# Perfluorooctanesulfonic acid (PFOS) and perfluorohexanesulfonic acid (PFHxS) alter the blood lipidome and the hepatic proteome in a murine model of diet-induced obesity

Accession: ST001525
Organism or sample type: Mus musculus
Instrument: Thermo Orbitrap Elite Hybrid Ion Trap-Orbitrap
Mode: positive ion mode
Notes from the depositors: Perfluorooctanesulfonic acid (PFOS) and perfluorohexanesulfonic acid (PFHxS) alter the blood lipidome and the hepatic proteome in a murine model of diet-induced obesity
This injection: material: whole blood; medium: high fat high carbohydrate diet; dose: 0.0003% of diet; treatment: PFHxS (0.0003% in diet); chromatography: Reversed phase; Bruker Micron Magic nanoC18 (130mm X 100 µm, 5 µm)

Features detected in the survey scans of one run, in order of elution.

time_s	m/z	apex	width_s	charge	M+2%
1999	350.987	2.4e3	75	-	-
1999	393.083	2.3e3	76	-	-
1999	434.882	2.0e3	24	-	-
1999	525.267	1.4e3	72	-	-
1999	653.333	1.3e3	101	-	-
1999	433.089	8.3e2	38	-	-
2004	430.888	5.6e3	24	-	-
2004	432.885	4.8e3	22	-	-
2004	469.329	3.7e3	48	1	-
2004	421.329	3.1e3	75	-	-
2004	373.220	2.4e3	92	-	-
2004	519.234	2.3e3	39	-	-
2004	559.323	2.0e3	156	-	-
2004	352.239	1.4e3	62	-	-
2004	489.245	1.4e3	108	-	-
2004	533.308	1.1e3	80	-	-
2004	418.228	9.7e2	32	-	-
2004	422.260	8.9e2	35	-	-
2004	441.246	7.3e2	41	-	-
2004	421.183	7.2e2	18	-	-
2008	383.204	2.0e3	107	-	-
2008	479.262	1.5e3	179	-	-
2008	404.249	1.3e3	140	-	-
2008	395.080	1.1e3	59	-	-
2008	391.173	1.1e3	54	-	-
2008	489.282	1.1e3	70	-	-
2011	425.288	1.0e4	158	-	-
2011	357.203	8.3e3	82	1	-
2011	393.225	4.4e3	87	-	-
2011	433.256	3.5e3	112	-	-
2011	417.261	3.4e3	176	1	-
2011	389.230	2.7e3	103	-	-
2011	365.157	2.1e3	102	-	-
2011	435.272	2.1e3	182	-	-
2011	367.209	2.1e3	130	-	-
2011	365.106	2.0e3	92	-	-
2011	369.188	1.8e3	96	-	-
2011	353.157	1.6e3	79	-	-
2011	449.251	1.5e3	108	-	-
2011	427.246	1.3e3	86	-	-
